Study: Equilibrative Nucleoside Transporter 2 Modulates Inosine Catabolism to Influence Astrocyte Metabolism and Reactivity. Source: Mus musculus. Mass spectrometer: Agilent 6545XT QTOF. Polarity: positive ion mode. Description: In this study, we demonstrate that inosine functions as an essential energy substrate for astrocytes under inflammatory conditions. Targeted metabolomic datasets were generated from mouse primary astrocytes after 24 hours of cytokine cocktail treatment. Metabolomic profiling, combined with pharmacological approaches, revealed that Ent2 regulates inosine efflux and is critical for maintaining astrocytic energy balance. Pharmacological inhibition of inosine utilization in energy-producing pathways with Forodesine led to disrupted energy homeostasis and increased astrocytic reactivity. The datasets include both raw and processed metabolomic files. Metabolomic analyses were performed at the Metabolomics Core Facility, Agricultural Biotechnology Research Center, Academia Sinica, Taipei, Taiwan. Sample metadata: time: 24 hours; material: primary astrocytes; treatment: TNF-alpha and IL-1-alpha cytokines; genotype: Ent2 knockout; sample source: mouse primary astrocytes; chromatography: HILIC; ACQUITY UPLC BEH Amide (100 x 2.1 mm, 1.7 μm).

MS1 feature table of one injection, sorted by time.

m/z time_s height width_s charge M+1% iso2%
81.913 137 3.2e2 5 - - -
126.056 137 2.7e2 10 - - -
174.038 137 1.5e3 9 - - -
136.075 137 5.0e2 6 - - -
251.982 137 5.0e2 19 - - -
133.085 137 4.1e2 13 - - -
111.055 137 3.5e2 14 - - -
449.359 137 3.3e2 13 - - -
167.107 138 8.8e2 44 - - -
153.059 138 7.9e2 10 - - -
326.091 138 8.7e2 11 - - -
196.144 138 6.2e2 23 - - -
129.102 138 4.9e2 25 - - -
391.284 138 4.3e2 19 - - -
237.191 138 3.5e2 4 - - -
413.265 138 3.3e2 16 - - -
253.128 139 1.4e3 6 - - -
275.110 139 7.2e2 7 - - -
94.065 139 6.5e2 12 - - -
108.044 139 3.1e2 10 - - -
137.106 139 2.7e2 2 - - -
180.102 139 5.0e2 18 - - -
323.146 139 3.3e2 8 - - -
143.154 139 2.8e2 9 - - -
139.075 140 7.0e2 13 - - -
89.060 140 5.9e2 16 - - -
359.128 140 4.7e2 11 - - -
213.997 140 3.7e2 5 - - -
96.045 140 2.9e2 3 - - -
211.134 140 2.8e2 8 - - -
106.066 140 2.7e2 5 - - -
355.117 140 1.7e3 10 1 17 -
395.089 140 1.1e3 9 - - -
159.028 140 7.3e2 14 - - -
155.070 140 5.8e2 12 - - -
170.128 140 5.1e2 3 - - -
447.344 140 3.9e2 12 - - -
74.096 140 3.5e2 9 - - -
97.065 141 1.3e3 28 - - -
219.043 141 9.4e2 5 - - -
358.136 141 8.6e2 9 - - -
102.000 141 6.9e2 5 - - -
215.139 141 5.7e2 5 - - -
162.021 141 5.6e2 5 - - -
173.037 141 4.8e2 5 - - -
234.091 141 3.9e2 13 - - -
229.027 141 3.4e2 2 - - -
176.066 141 3.3e2 10 - - -
306.049 141 1.5e3 4 - - -
250.080 141 1.2e3 4 - - -
222.084 141 1.1e3 4 - - -
213.032 141 1.1e3 4 - - -
101.071 141 9.8e2 4 - - -
168.011 141 9.6e2 4 - - -
266.074 141 7.7e2 7 - - -
247.056 141 6.2e2 4 - - -
173.074 141 5.7e2 4 - - -
545.144 141 5.1e2 2 - - -
377.184 141 5.0e2 4 - - -
241.025 141 4.0e2 3 - - -
298.025 141 3.5e2 3 - - -
337.141 141 3.2e2 12 - - -
166.061 141 2.4e2 6 - - -
100.040 142 1.5e3 4 - - -
138.066 142 1.1e3 20 - - -
98.006 142 9.1e2 5 - - -
82.065 142 7.6e2 44 - - -
322.022 142 7.3e2 4 - - -
95.024 142 7.1e2 6 - - -
216.080 142 5.5e2 4 - - -
188.037 142 4.3e2 3 - - -
102.091 142 4.3e2 9 - - -
156.139 142 4.2e2 19 - - -
129.066 142 4.1e2 4 - - -
267.040 142 4.1e2 3 - - -
206.090 142 3.8e2 3 - - -
255.041 142 3.6e2 3 - - -
211.071 142 3.2e2 3 - - -
87.100 142 1.3e3 14 - - -
128.016 142 1.2e3 4 - - -
228.098 142 1.1e3 5 - - -
233.058 142 5.5e2 4 - - -
169.133 142 3.4e2 5 - - -
150.056 142 2.6e2 4 - - -
120.012 142 2.5e2 3 - - -
113.059 143 8.1e2 20 - - -
204.226 143 5.2e2 16 - - -
88.021 143 4.6e2 4 - - -
118.122 143 4.5e2 13 - - -
324.007 143 4.5e2 4 - - -
356.137 143 4.4e2 2 - - -
94.040 143 3.9e2 4 - - -
141.091 143 3.4e2 5 - - -
143.118 143 3.2e2 6 - - -
325.167 143 2.5e2 4 - - -
98.975 143 1.3e3 26 - - -
223.020 143 1.1e3 4 - - -
159.059 143 8.2e2 4 - - -
124.077 143 6.2e2 3 - - -
85.065 143 5.1e2 16 - - -
111.044 143 4.8e2 22 - - -
288.289 143 4.4e2 44 - - -
155.081 143 4.3e2 4 - - -
155.107 143 3.3e2 17 - - -
135.081 143 3.2e2 3 - - -
90.110 143 3.2e2 4 - - -
81.913 143 3.0e2 3 - - -
172.181 143 2.8e2 4 - - -
90.055 144 1.5e3 5 - - -
231.084 144 1.3e3 5 - - -
184.097 144 8.4e2 5 - - -
324.091 144 3.6e2 2 - - -
158.050 144 2.9e2 3 - - -
72.045 144 2.9e2 3 - - -
202.107 144 1.6e3 4 - - -
103.039 144 9.2e2 10 - - -
87.044 144 8.7e2 5 - - -
163.096 144 7.6e2 5 - - -
111.080 144 7.1e2 5 - - -
183.087 144 5.4e2 3 - - -
142.141 144 3.1e2 5 - - -
75.055 144 2.8e2 4 - - -
109.076 145 1.3e3 12 - - -
209.101 145 8.2e2 5 - - -
122.096 145 6.8e2 45 - - -
160.901 145 5.6e2 10 - - -
109.064 145 5.6e2 7 - - -
157.169 145 5.0e2 41 - - -
197.176 145 2.7e2 5 - - -
104.071 145 1.1e3 16 - - -
100.076 145 8.8e2 5 - - -
193.119 146 1.0e3 8 - - -
134.082 146 8.3e2 7 - - -
216.032 146 5.5e2 20 - - -
144.927 146 1.3e3 9 - - -
143.027 146 4.0e2 5 - - -
335.106 147 1.6e3 4 - - -
124.025 147 3.1e2 8 - - -
156.029 148 6.1e2 3 - - -
169.061 148 5.5e2 4 - - -
372.249 148 1.4e3 4 1 22 -
162.013 148 6.3e2 3 - - -
209.053 148 4.8e2 4 - - -
137.097 148 2.9e2 5 - - -
159.120 149 5.9e2 10 - - -
292.096 149 5.4e2 5 - - -
519.381 149 4.7e2 12 - - -
172.181 149 3.8e2 4 - - -
485.332 149 3.2e2 3 - - -
202.180 149 7.5e2 46 - - -
182.000 149 4.1e2 3 - - -
261.174 149 3.7e2 5 - - -
181.005 150 1.3e3 4 - - -
159.002 150 1.3e3 4 - - -
153.010 150 1.1e3 3 - - -
134.060 150 1.0e3 4 - - -
262.002 150 8.2e2 6 - - -
275.979 150 6.7e2 5 - - -
233.014 150 6.5e2 10 - - -
69.070 150 6.1e2 10 - - -
183.003 150 4.4e2 3 - - -
132.077 150 4.3e2 3 - - -
94.041 150 4.1e2 9 - - -
155.026 150 4.1e2 5 - - -
125.016 150 3.9e2 7 - - -
78.005 150 3.5e2 9 - - -
393.286 150 3.3e2 4 - - -
94.065 150 3.2e2 10 - - -
113.017 150 5.8e2 2 - - -
107.049 150 3.8e2 4 - - -
143.154 150 3.8e2 4 - - -
297.961 150 3.7e2 5 - - -
220.144 150 3.6e2 6 - - -
497.021 150 3.5e2 3 - - -
180.102 150 2.3e2 3 - - -
391.284 151 2.8e2 4 - - -
101.017 151 1.4e3 3 - - -
167.081 151 6.5e2 3 - - -
134.118 151 4.2e2 7 - - -
152.978 151 3.6e2 10 - - -
358.232 151 3.2e2 2 - - -
159.065 152 9.3e2 9 - - -
281.988 152 6.5e2 8 - - -
113.115 152 3.7e2 16 - - -
198.087 152 1.7e3 3 - - -
147.169 152 7.1e2 20 - - -
103.039 152 4.0e2 2 - - -
198.196 153 7.1e2 16 - - -
305.025 153 1.5e3 3 - - -
374.023 153 1.5e3 3 - - -
242.138 153 7.2e2 3 - - -
100.021 153 3.1e2 2 - - -
114.092 154 1.6e3 3 - - -
394.121 154 1.5e3 3 - - -
451.168 154 5.6e2 3 - - -
86.006 154 5.3e2 4 - - -
205.994 154 4.0e2 3 - - -
89.060 154 3.6e2 3 - - -
217.027 154 1.5e3 3 - - -
121.040 155 9.4e2 4 - - -
297.159 155 1.1e3 2 - - -
299.043 155 5.2e2 2 - - -
155.082 155 5.2e2 3 - - -
116.071 155 4.0e2 12 - - -
88.076 155 3.8e2 6 - - -
130.050 156 1.6e3 4 - - -
130.159 156 1.5e3 44 - - -
219.043 156 1.4e3 4 - - -
96.068 156 7.2e2 6 - - -
241.079 156 5.6e2 2 - - -
303.185 156 1.1e3 4 - - -
59.073 156 4.2e2 8 - - -
98.060 156 3.3e2 2 - - -
176.091 156 3.1e2 4 - - -
109.039 157 4.9e2 3 - - -
195.138 157 3.8e2 13 - - -
196.169 157 3.6e2 4 - - -
152.108 157 3.0e2 4 - - -
133.032 157 1.1e3 6 - - -
56.049 157 1.0e3 11 - - -
152.057 157 5.5e2 7 - - -
194.101 157 3.9e2 8 - - -
125.096 157 3.6e2 6 - - -
150.058 158 7.9e2 11 - - -
137.045 158 3.9e2 6 - - -
161.100 158 3.8e2 6 - - -
102.055 158 1.6e3 10 - - -
197.176 158 1.0e3 3 - - -
104.053 158 9.1e2 11 - - -
127.075 158 4.8e2 15 - - -
74.060 158 4.4e2 14 - - -
117.110 158 3.9e2 18 - - -
393.286 158 3.2e2 13 - - -
155.070 159 4.9e2 11 - - -
107.086 159 4.8e2 20 - - -
391.283 159 3.9e2 13 - - -
231.026 159 3.2e2 4 - - -
153.102 159 3.0e2 4 - - -
138.066 159 1.2e3 9 - - -
109.065 159 5.0e2 5 - - -
102.128 159 3.6e2 6 - - -
211.135 159 3.5e2 4 - - -
217.063 159 3.4e2 3 - - -
180.101 159 3.1e2 8 - - -
178.086 160 1.6e3 9 - - -
146.118 160 1.2e3 11 - - -
143.117 160 7.7e2 10 - - -
223.977 160 7.1e2 13 - - -
195.122 160 4.7e2 27 - - -
153.092 160 4.4e2 12 - - -
169.133 160 3.2e2 6 - - -
116.016 160 1.5e3 3 - - -
201.100 160 9.6e2 15 - - -
140.069 160 9.0e2 8 - - -
425.362 160 4.2e2 15 - - -
218.113 160 3.8e2 6 - - -
243.043 160 3.7e2 3 - - -
198.113 160 3.1e2 3 - - -
130.086 161 8.0e2 12 - - -
152.070 161 6.2e2 25 - - -
99.055 161 5.6e2 4 - - -
421.328 161 4.7e2 11 - - -
98.060 161 4.6e2 9 - - -
88.040 161 4.1e2 11 - - -
166.086 161 3.3e2 9 - - -
123.055 161 1.2e3 6 - - -
112.076 162 4.7e2 11 - - -
228.192 162 4.2e2 21 - - -
251.982 162 3.4e2 13 - - -
88.087 162 9.5e2 2 - - -
194.117 162 8.2e2 43 - - -
183.102 162 3.8e2 13 - - -
110.060 162 3.6e2 5 - - -
101.017 162 2.7e2 3 - - -
108.058 163 4.8e2 2 - - -
337.141 163 4.7e2 14 - - -
142.032 163 3.8e2 3 - - -
85.065 163 3.5e2 9 - - -
96.045 163 3.2e2 3 - - -
225.131 163 5.9e2 43 - - -
166.059 163 5.5e2 9 - - -
103.123 163 4.5e2 7 - - -
196.083 163 3.1e2 2 - - -
104.071 164 1.6e3 13 - - -
501.065 164 1.4e3 7 - - -
185.128 164 8.2e2 3 - - -
376.050 164 6.6e2 5 - - -
242.133 164 5.3e2 7 - - -
93.070 164 5.2e2 7 - - -
108.080 164 4.5e2 13 - - -
626.078 164 9.0e2 5 - - -
128.070 164 5.0e2 44 - - -
142.141 164 2.8e2 7 - - -
57.070 164 2.6e2 5 - - -
123.044 165 1.2e3 7 - - -
163.977 165 1.0e3 9 - - -
222.113 165 7.4e2 12 - - -
96.080 165 6.8e2 43 - - -
648.060 165 6.7e2 8 - - -
539.020 165 4.8e2 7 - - -
129.066 165 4.8e2 2 - - -
797.053 165 2.8e2 6 - - -
91.054 165 1.3e3 8 - - -
189.086 165 5.9e2 6 - - -
277.062 165 4.2e2 8 - - -
147.077 165 3.9e2 5 - - -
193.122 165 3.2e2 3 - - -
795.055 166 9.3e2 8 - - -
234.127 166 7.5e2 2 - - -
166.134 166 5.8e2 4 - - -
525.043 166 5.5e2 8 - - -
253.032 166 4.8e2 5 - - -
139.094 166 4.3e2 10 - - -
198.087 166 4.2e2 3 - - -
237.195 166 3.9e2 29 - - -
214.190 166 3.7e2 3 - - -
82.914 166 3.7e2 7 - - -
263.168 166 1.1e3 7 - - -
127.025 166 9.7e2 9 - - -
78.985 166 3.4e2 9 - - -
545.028 167 7.2e2 8 - - -
153.138 167 5.8e2 7 - - -
222.196 167 5.5e2 2 - - -
330.195 167 4.5e2 3 - - -
121.064 167 3.4e2 7 - - -
119.049 167 9.3e2 7 - - -
295.000 167 6.7e2 9 - - -
670.042 167 6.7e2 8 - - -
130.098 167 5.0e2 2 - - -
435.987 167 5.0e2 8 - - -
81.913 167 3.4e2 4 - - -
148.097 167 3.3e2 5 - - -
196.144 167 3.3e2 9 - - -
110.096 168 1.0e3 8 - - -
55.054 168 6.4e2 13 - - -
95.049 168 5.3e2 7 - - -
147.044 168 5.0e2 6 - - -
111.044 168 5.0e2 17 - - -
174.160 168 4.6e2 4 - - -
266.233 168 1.0e3 5 - - -
172.145 168 1.0e3 2 - - -
103.955 168 7.9e2 15 - - -
276.100 168 6.9e2 7 - - -
342.238 168 6.1e2 7 - - -
441.996 168 6.1e2 7 - - -
171.113 168 4.9e2 2 - - -
817.037 168 4.2e2 7 - - -
150.000 168 3.2e2 5 - - -
567.009 168 3.0e2 3 - - -
159.168 169 1.2e3 9 - - -
201.159 169 9.3e2 2 - - -
359.124 169 5.3e2 8 - - -
335.105 169 4.7e2 3 - - -
198.196 169 5.7e2 8 - - -
332.955 169 5.4e2 6 - - -
142.086 169 5.3e2 2 - - -
140.119 169 5.1e2 2 - - -
180.102 169 4.0e2 5 - - -
105.954 169 3.6e2 6 - - -
143.154 169 3.5e2 6 - - -
148.133 170 1.2e3 2 - - -
420.014 170 1.1e3 10 - - -
124.025 170 3.9e2 2 - - -
288.983 170 3.1e2 3 - - -
316.981 170 9.2e2 14 - - -
106.087 174 9.2e2 3 - - -
138.055 175 1.6e3 4 - - -
241.154 175 1.5e3 22 - - -
185.960 175 1.5e3 20 - - -
332.956 175 6.5e2 5 - - -
262.165 175 5.5e2 4 - - -
226.091 176 8.6e2 5 - - -
123.044 176 7.3e2 4 - - -
342.232 176 4.7e2 4 - - -
250.128 176 4.5e2 4 - - -
165.054 176 1.4e3 4 - - -
124.025 176 1.1e3 8 - - -
104.082 176 9.5e2 5 - - -
93.012 176 6.6e2 7 - - -
441.995 176 5.9e2 6 - - -
143.018 176 5.8e2 5 - - -
91.054 176 5.7e2 4 - - -
134.118 176 4.6e2 2 - - -
479.952 176 4.3e2 3 - - -
200.094 177 1.3e3 6 - - -
182.082 177 1.2e3 6 - - -
55.054 177 6.6e2 5 - - -
145.050 177 5.5e2 5 - - -
124.076 177 4.5e2 4 - - -
158.996 177 3.3e2 3 - - -
144.102 177 8.6e2 6 - - -
77.038 177 4.8e2 19 - - -
245.149 177 3.4e2 2 - - -
125.071 178 4.9e2 19 - - -
201.100 178 4.5e2 5 - - -
81.070 178 4.0e2 7 - - -
707.994 178 2.3e2 3 - - -
104.071 178 1.1e3 7 - - -
359.123 178 5.1e2 17 - - -
167.107 178 4.6e2 5 - - -
